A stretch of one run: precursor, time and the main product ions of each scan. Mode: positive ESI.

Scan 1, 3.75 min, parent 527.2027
140.054  287; 153.062  940; 154.069  272; 155.078  383; 181.059  10000; 182.062  1102; 185.090  2207; 186.094  243; 199.070  445; 325.108  592; 343.120  224

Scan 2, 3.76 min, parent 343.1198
85.032  375; 95.054  409; 99.049  225; 105.039  3604; 106.044  275; 110.043  237; 121.072  225; 140.054  1234; 149.069  261; 153.061  839; 155.079  338; 163.084  3167; 164.086  229; 171.074  280; 181.059  10000; 182.063  872; 199.072  276; 283.040  388

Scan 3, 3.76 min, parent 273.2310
84.086  10000; 85.089  376; 105.039  1864; 105.076  433; 107.091  202; 112.084  281; 122.075  281; 127.118  239; 129.109  223; 130.093  4993; 147.121  1085; 149.068  1000; 150.071  242; 163.036  247; 181.058  494; 197.021  278; 199.051  208; 210.196  819

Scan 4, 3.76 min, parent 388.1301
105.039  3511; 125.067  682; 149.065  1835; 153.062  930; 154.075  692; 163.036  1476; 179.011  1394; 181.058  10000; 182.063  1000; 185.088  980; 197.023  2976; 199.103  692; 215.035  6465; 230.084  2345; 267.066  2026; 282.097  1577; 285.079  3486; 286.081  809

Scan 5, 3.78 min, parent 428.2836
58.047  783; 73.033  2209; 80.060  1707; 87.049  1315; 89.064  10000; 102.074  3757; 121.071  1671; 121.107  701; 124.087  1893; 133.093  6450; 151.048  853; 153.099  713; 177.120  1625; 233.091  748; 311.210  1198; 425.263  1350; 426.248  970; 426.280  1046

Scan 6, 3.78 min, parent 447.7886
89.065  6720; 102.074  1373; 124.090  855; 133.093  10000; 134.097  1491; 144.084  2863; 166.097  806; 177.121  4961; 196.097  1198; 221.149  1456; 233.089  1974; 234.096  840; 251.090  1354; 262.140  1153; 277.115  840; 321.144  1138; 425.247  1496; 425.751  831

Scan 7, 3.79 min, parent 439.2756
73.033  818; 80.059  968; 87.049  638; 89.065  6289; 102.072  718; 105.039  496; 121.070  642; 124.087  709; 133.093  5928; 144.083  1265; 177.121  3447; 181.059  1587; 221.151  988; 233.090  10000; 234.094  642; 321.119  519; 339.131  729; 437.269  3240

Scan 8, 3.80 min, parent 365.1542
105.075  1547; 109.107  1204; 120.087  1259; 149.068  1215; 151.046  2773; 165.061  1127; 167.079  1989; 223.140  1171; 251.139  1314; 300.209  1227; 318.221  2619; 331.200  1337; 345.184  1757; 349.183  1370; 349.217  7240; 363.162  1414; 363.196  3438; 365.157  10000

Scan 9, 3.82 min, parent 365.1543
105.039  2768; 105.076  1612; 111.086  1649; 123.087  2346; 147.087  2468; 149.067  2406; 149.105  1962; 167.076  1564; 181.057  1492; 251.138  10000; 300.215  1468; 309.177  1673; 347.162  1371; 347.195  1612; 349.179  1756; 349.217  8726; 363.197  1480; 365.157  9207

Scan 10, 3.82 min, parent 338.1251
95.087  3495; 121.070  7149; 130.072  9288; 135.088  3185; 149.068  2516; 149.102  4320; 151.047  6347; 176.081  4698; 181.058  10000; 215.032  3495; 215.130  6527; 231.108  2271; 299.067  2516; 318.224  4520; 320.208  2271; 321.233  5212; 336.208  4119; 338.124  8928

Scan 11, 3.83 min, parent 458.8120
73.033  639; 80.059  862; 87.049  1516; 89.065  10000; 102.074  1346; 121.074  582; 124.088  1287; 133.093  7651; 144.084  683; 146.102  721; 153.099  551; 155.108  544; 177.120  3728; 181.059  494; 221.147  834; 232.080  566; 233.090  1054; 457.269  934

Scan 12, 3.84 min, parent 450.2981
73.034  2040; 80.060  1604; 87.050  772; 89.065  10000; 102.074  2507; 121.070  1373; 124.088  3010; 133.092  7490; 134.096  805; 137.102  825; 146.099  772; 149.067  812; 167.079  1096; 177.121  2639; 233.086  1135; 237.117  845; 433.247  858; 447.245  1056

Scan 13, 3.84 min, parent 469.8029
80.058  1003; 87.048  1330; 89.065  9138; 102.073  1932; 124.088  1560; 131.089  1760; 133.093  10000; 134.096  968; 144.086  1076; 156.088  1428; 177.122  5365; 221.150  1262; 229.108  1110; 251.092  1247; 277.108  1692; 447.259  1296; 467.283  6004; 468.250  1482

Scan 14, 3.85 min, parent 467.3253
87.050  1766; 89.065  5820; 102.069  1157; 124.086  1177; 131.092  2468; 133.092  10000; 144.083  1613; 166.096  943; 177.120  6763; 221.151  1973; 240.122  977; 251.095  1278; 261.125  883; 277.111  903; 309.107  1024; 447.259  2120; 465.231  3225; 465.268  5859

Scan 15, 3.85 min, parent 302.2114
86.028  2030; 96.085  1421; 101.065  479; 104.038  557; 112.117  1511; 132.036  10000; 133.038  557; 142.093  5493; 158.125  1236; 160.103  1008; 165.096  429; 188.102  915; 205.134  1236; 223.144  726; 241.107  559; 247.146  698; 256.204  1932; 265.158  926

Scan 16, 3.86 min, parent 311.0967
92.055  1885; 108.050  3523; 110.066  273; 125.065  257; 127.056  343; 141.060  360; 149.068  535; 154.069  1100; 155.077  792; 156.019  4011; 156.085  10000; 157.022  266; 157.087  600; 173.067  626; 218.033  819; 230.092  444; 245.116  1305; 311.097  2051

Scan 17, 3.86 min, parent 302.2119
86.028  2983; 96.087  645; 99.050  536; 101.066  636; 104.040  478; 112.119  2255; 124.082  485; 132.036  10000; 133.040  548; 142.093  4521; 143.096  491; 158.125  976; 160.107  753; 188.100  978; 205.133  728; 223.143  692; 256.205  1310; 265.159  850

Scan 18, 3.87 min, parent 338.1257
99.050  3119; 121.073  3393; 130.070  7521; 147.087  3072; 149.105  2545; 151.048  3899; 176.079  2523; 197.023  3051; 215.131  3440; 221.089  4128; 221.172  2409; 225.135  2591; 321.232  5938; 322.222  2477; 335.200  3072; 336.204  8716; 336.237  2866; 338.129  10000

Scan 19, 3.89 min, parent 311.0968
92.055  2198; 108.050  3684; 109.053  237; 110.066  351; 125.065  279; 127.057  427; 141.061  417; 154.069  1030; 155.077  794; 156.019  3823; 156.085  10000; 157.022  238; 157.087  677; 173.067  742; 218.034  715; 230.092  439; 245.116  1053; 311.096  1752

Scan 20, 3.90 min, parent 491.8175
87.049  971; 89.065  7823; 102.073  1320; 121.068  878; 133.093  10000; 134.096  1340; 144.086  1696; 155.113  1213; 166.099  932; 177.123  5295; 188.118  932; 196.098  1568; 221.148  1072; 233.088  932; 277.119  1273; 303.160  1052; 489.287  1454; 490.297  958

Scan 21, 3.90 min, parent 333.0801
105.039  3164; 106.044  236; 125.067  206; 149.068  10000; 150.071  1509; 181.060  418; 255.124  310

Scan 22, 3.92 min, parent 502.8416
73.034  583; 80.059  684; 87.049  840; 89.065  7119; 102.073  1642; 107.075  430; 111.081  619; 124.087  1611; 133.093  10000; 134.095  465; 144.083  665; 146.101  712; 155.109  887; 166.097  665; 175.108  564; 177.120  4111; 221.149  610; 501.288  1344

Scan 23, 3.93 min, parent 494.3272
73.035  2852; 80.058  1975; 87.049  843; 89.065  8184; 102.074  3633; 103.044  768; 120.086  849; 124.088  3215; 133.093  10000; 134.097  935; 155.108  883; 166.096  843; 177.121  2448; 181.059  1899; 241.144  941; 475.192  1230; 491.242  710; 491.287  1345

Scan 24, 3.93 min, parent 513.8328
87.050  750; 89.065  6289; 102.074  1718; 127.045  814; 131.078  756; 133.093  10000; 134.096  1119; 135.122  801; 144.085  2622; 146.102  1030; 155.109  996; 166.099  1273; 175.108  794; 175.156  832; 177.122  5444; 181.058  770; 221.150  2081; 491.288  969

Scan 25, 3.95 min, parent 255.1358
95.055  483; 95.090  612; 99.086  479; 105.039  7036; 106.043  793; 121.036  2175; 123.088  368; 149.068  10000; 150.071  1183; 151.083  691; 169.093  536; 179.078  341

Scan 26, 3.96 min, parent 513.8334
73.033  812; 80.059  1290; 87.049  1865; 89.065  8608; 102.073  3938; 124.088  2764; 127.046  802; 133.093  10000; 146.102  1203; 177.121  3845; 181.057  986; 211.183  1068; 221.146  792; 305.151  3938; 306.155  1039; 511.272  744; 511.321  1121; 512.318  773

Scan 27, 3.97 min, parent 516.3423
73.034  1611; 80.060  1335; 87.049  2021; 89.064  7900; 102.074  3242; 107.076  1097; 109.108  1000; 124.088  3157; 127.044  1487; 131.079  1232; 133.094  10000; 135.122  1318; 177.121  3708; 193.169  1238; 211.179  1313; 277.114  854; 305.152  5864; 306.156  1530

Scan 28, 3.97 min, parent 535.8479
87.049  839; 89.065  6143; 102.072  797; 121.073  531; 124.087  651; 131.076  410; 133.092  10000; 134.096  667; 144.084  2483; 166.098  1323; 177.122  4170; 181.055  534; 188.116  745; 199.107  617; 221.150  1857; 277.108  734; 337.120  457; 533.301  794

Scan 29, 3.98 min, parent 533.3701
80.060  822; 87.049  886; 89.065  5981; 102.074  1171; 103.044  984; 117.096  763; 124.087  1226; 131.077  866; 133.094  10000; 134.096  925; 144.084  2529; 155.109  822; 166.099  1501; 177.121  3779; 221.150  994; 277.114  1354; 337.121  827; 531.282  787

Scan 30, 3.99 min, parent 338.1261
105.041  3509; 109.071  2243; 111.088  2560; 121.072  4170; 130.073  5830; 133.106  2349; 138.065  2163; 149.068  2243; 165.102  2163; 176.082  4170; 203.117  2138; 215.037  2875; 215.139  2163; 259.101  2243; 275.074  2981; 297.054  2322; 336.207  2269; 338.126  10000

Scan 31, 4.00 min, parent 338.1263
93.077  2007; 105.039  1547; 119.055  2025; 121.109  2578; 125.068  1657; 130.073  1988; 133.109  1473; 149.071  3425; 149.105  3167; 235.101  1528; 275.077  3112; 319.210  2799; 336.206  3315; 338.125  10000

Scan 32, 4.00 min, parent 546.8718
80.060  416; 87.049  617; 89.065  4202; 102.074  1063; 124.088  917; 133.093  6606; 144.085  765; 146.102  400; 155.107  731; 166.097  392; 177.121  3291; 220.107  579; 221.151  600; 233.091  1902; 289.184  487; 337.123  10000; 338.126  2041; 545.314  1196

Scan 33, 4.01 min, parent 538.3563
73.033  1475; 80.059  900; 87.048  1027; 89.065  7251; 102.073  2910; 111.081  694; 124.088  2275; 133.094  10000; 146.102  975; 155.111  932; 177.122  2864; 181.057  793; 261.116  579; 325.140  571; 337.122  1511; 535.315  1732; 535.819  714; 536.322  1368

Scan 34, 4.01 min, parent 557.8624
80.060  599; 87.050  874; 89.065  5713; 90.069  740; 102.073  1136; 124.087  963; 133.093  10000; 144.084  2393; 151.046  1487; 155.109  1086; 166.098  1931; 177.121  5405; 178.125  594; 188.114  707; 221.151  1677; 233.089  720; 277.111  1667; 283.190  583

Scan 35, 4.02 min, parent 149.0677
77.044  2273; 95.055  2510; 105.040  10000; 106.045  634; 106.054  656; 149.067  1010

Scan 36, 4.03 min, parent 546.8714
80.061  204; 89.065  1445; 90.068  294; 102.074  458; 124.089  342; 131.078  264; 133.093  2029; 134.099  240; 177.121  1235; 181.058  223; 233.091  2258; 335.203  221; 337.122  10000; 338.125  1405; 545.320  257

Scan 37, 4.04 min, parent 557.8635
80.060  1587; 87.049  1066; 89.065  7002; 102.074  2319; 111.080  939; 117.100  732; 124.088  1998; 133.093  10000; 144.086  698; 146.101  1146; 151.046  1422; 155.110  1093; 166.098  579; 175.102  610; 177.122  3696; 221.149  1031; 277.113  533; 555.311  633

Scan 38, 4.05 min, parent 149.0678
77.044  1858; 78.050  240; 95.054  3477; 96.057  389; 105.041  10000; 106.044  913; 149.067  2001

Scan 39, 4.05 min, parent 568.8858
89.065  3330; 102.074  910; 124.088  718; 133.093  6226; 144.087  554; 155.106  663; 156.089  10000; 157.093  1281; 177.122  2927; 181.061  953; 183.102  1243; 184.083  764; 221.151  723; 239.132  641; 342.198  1304; 384.212  4597; 385.214  1300; 567.335  1487

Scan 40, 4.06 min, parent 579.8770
80.059  728; 87.049  818; 89.065  6821; 102.073  2113; 124.088  1969; 133.093  10000; 144.084  2532; 146.102  919; 155.109  1067; 159.126  942; 166.100  1288; 177.122  4636; 221.149  1130; 267.174  936; 337.124  1351; 337.274  959; 462.292  1228; 577.365  748

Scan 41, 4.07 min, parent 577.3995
89.065  6416; 102.072  949; 124.087  1854; 133.094  6919; 144.085  1669; 155.108  1216; 166.100  1002; 177.121  2808; 221.146  1172; 261.122  1313; 337.121  4531; 337.271  1567; 365.156  10000; 366.159  2423; 462.300  1192; 469.178  1279; 487.197  2330; 489.204  1134

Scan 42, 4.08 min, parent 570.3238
89.065  248; 133.094  291; 156.089  10000; 157.093  1251; 158.103  269; 183.102  1603; 184.106  215; 239.131  844; 342.200  1545; 343.202  319; 384.213  3708; 385.216  1122; 394.196  248; 411.226  265; 487.195  237; 553.294  238; 567.359  210; 570.325  731

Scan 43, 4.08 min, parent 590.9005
73.035  657; 80.059  1027; 87.049  1379; 89.065  5781; 102.074  1710; 124.088  1696; 131.077  424; 133.093  10000; 134.096  595; 144.085  1681; 146.100  489; 155.108  1219; 177.122  4744; 181.060  471; 221.151  1298; 337.122  607; 343.183  1113; 589.343  1254

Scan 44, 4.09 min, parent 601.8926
87.050  734; 89.065  5005; 102.073  693; 124.087  1153; 131.077  731; 133.093  10000; 134.098  537; 144.085  2676; 155.108  1096; 166.099  1915; 175.105  757; 177.122  5195; 188.113  734; 221.151  1290; 239.162  471; 337.127  862; 342.202  573; 365.160  537

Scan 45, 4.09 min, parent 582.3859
87.049  1200; 89.065  6929; 102.074  2499; 124.088  2842; 133.094  10000; 155.108  791; 177.121  1964; 181.060  1560; 246.992  1752; 267.170  1855; 337.124  1288; 343.186  1146; 487.192  1091; 579.311  1227; 579.342  1310; 579.383  1364; 580.347  1544; 580.389  1370

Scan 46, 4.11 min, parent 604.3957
87.049  1202; 89.065  6982; 102.074  1650; 124.088  2600; 133.093  10000; 134.097  649; 144.085  1428; 146.102  1056; 151.049  559; 155.109  1556; 166.101  795; 177.122  5552; 188.114  530; 221.151  869; 289.159  930; 337.127  1147; 365.159  614; 601.355  1366

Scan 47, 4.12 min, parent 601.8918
80.060  1243; 87.049  1147; 89.065  7041; 102.074  1724; 124.088  2395; 133.094  10000; 144.086  668; 146.103  1091; 155.106  796; 177.122  3435; 178.128  644; 181.062  748; 199.134  688; 221.147  796; 287.143  779; 289.159  1276; 337.126  800; 365.155  612

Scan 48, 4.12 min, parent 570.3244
156.089  10000; 157.097  1820; 167.077  1074; 170.071  856; 181.059  1711; 183.104  1094; 184.083  1827; 281.128  1841; 291.108  1148; 337.121  2195; 342.198  2018; 365.158  3396; 384.212  5049; 394.200  917; 487.196  1719; 567.343  3396; 568.351  2310; 570.320  1583

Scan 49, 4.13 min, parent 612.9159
87.049  1272; 89.065  6626; 102.073  1771; 124.087  1964; 133.094  10000; 144.086  1600; 149.069  647; 155.108  665; 166.101  971; 177.121  5898; 181.059  867; 188.114  827; 221.150  710; 299.168  908; 337.124  1169; 405.211  696; 610.362  683; 611.375  3357

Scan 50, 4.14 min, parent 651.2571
181.060  292; 337.123  10000; 338.126  2050; 339.130  318; 648.400  2764; 648.901  1786; 649.399  885

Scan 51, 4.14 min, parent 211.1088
77.044  507; 95.055  1532; 95.092  277; 105.040  10000; 106.042  799; 107.050  383; 109.071  336; 121.071  350; 149.026  303; 149.068  5371; 150.071  584

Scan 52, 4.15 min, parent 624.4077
89.065  308; 133.094  568; 177.122  204; 476.017  212; 478.015  382; 540.036  1038; 558.048  288; 622.063  10000

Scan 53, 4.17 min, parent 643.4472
89.065  4756; 102.074  2380; 124.089  1498; 131.079  1158; 133.094  10000; 144.085  1406; 146.100  1648; 149.069  5049; 155.109  1216; 177.123  4675; 188.117  1256; 221.152  1622; 277.138  2460; 295.149  2191; 313.165  1301; 331.173  1471; 335.146  3904; 337.124  1151

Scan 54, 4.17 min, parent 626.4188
89.066  447; 133.094  1110; 151.048  382; 177.124  644; 211.088  1055; 237.105  561; 253.101  1255; 259.126  418; 277.138  3716; 278.144  473; 295.151  1951; 296.154  485; 337.124  527; 541.042  934; 559.053  421; 623.070  10000; 623.378  380; 624.072  2400

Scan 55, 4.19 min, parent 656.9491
87.051  1411; 89.066  5171; 102.074  1605; 124.090  1655; 133.094  10000; 146.102  894; 155.110  1211; 166.101  1039; 175.110  867; 177.125  5913; 181.061  3728; 184.084  1222; 221.153  2300; 337.125  1411; 338.130  1650; 339.128  1250; 557.264  833; 655.393  2023

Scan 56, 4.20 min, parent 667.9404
87.048  614; 89.065  3972; 124.089  1038; 133.095  10000; 134.100  671; 144.087  1797; 146.102  984; 155.110  1022; 166.101  1339; 177.123  3372; 188.117  728; 221.149  620; 337.125  1018; 342.207  583; 351.200  894; 351.237  1412; 353.182  890; 622.067  593

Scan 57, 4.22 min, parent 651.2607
156.087  427; 227.127  348; 309.106  458; 337.125  10000; 338.128  1956; 339.129  290; 394.199  1292; 395.203  364; 422.199  207; 577.276  299; 620.323  355; 648.318  3696; 649.321  1779

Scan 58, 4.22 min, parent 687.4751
89.065  3953; 133.094  10000; 134.098  854; 144.087  2030; 146.104  1146; 151.046  1181; 155.110  1323; 166.100  2012; 175.108  914; 177.123  5039; 188.110  902; 199.136  813; 210.128  748; 221.152  1638; 309.214  676; 337.120  961; 365.164  801; 375.199  2208

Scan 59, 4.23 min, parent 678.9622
87.049  208; 89.066  745; 133.095  1124; 155.111  310; 177.123  443; 201.134  206; 221.150  299; 337.126  5142; 338.129  920; 351.236  361; 363.204  567; 365.158  10000; 365.217  750; 366.160  1970; 367.164  385; 367.230  352; 677.403  346

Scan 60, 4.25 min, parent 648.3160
149.068  1004; 156.087  321; 227.126  338; 309.105  313; 335.202  524; 337.125  10000; 338.129  1652; 394.198  1180; 576.327  231; 620.316  254; 648.317  2903

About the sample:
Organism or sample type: Homo sapiens
Mass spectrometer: maXis
Preparation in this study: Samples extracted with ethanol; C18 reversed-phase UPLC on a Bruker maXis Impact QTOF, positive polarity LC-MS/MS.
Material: feces
Method: C18 RP-UPLC maXis Impact positive mode
Clinical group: healthy late preterm infant
MassIVE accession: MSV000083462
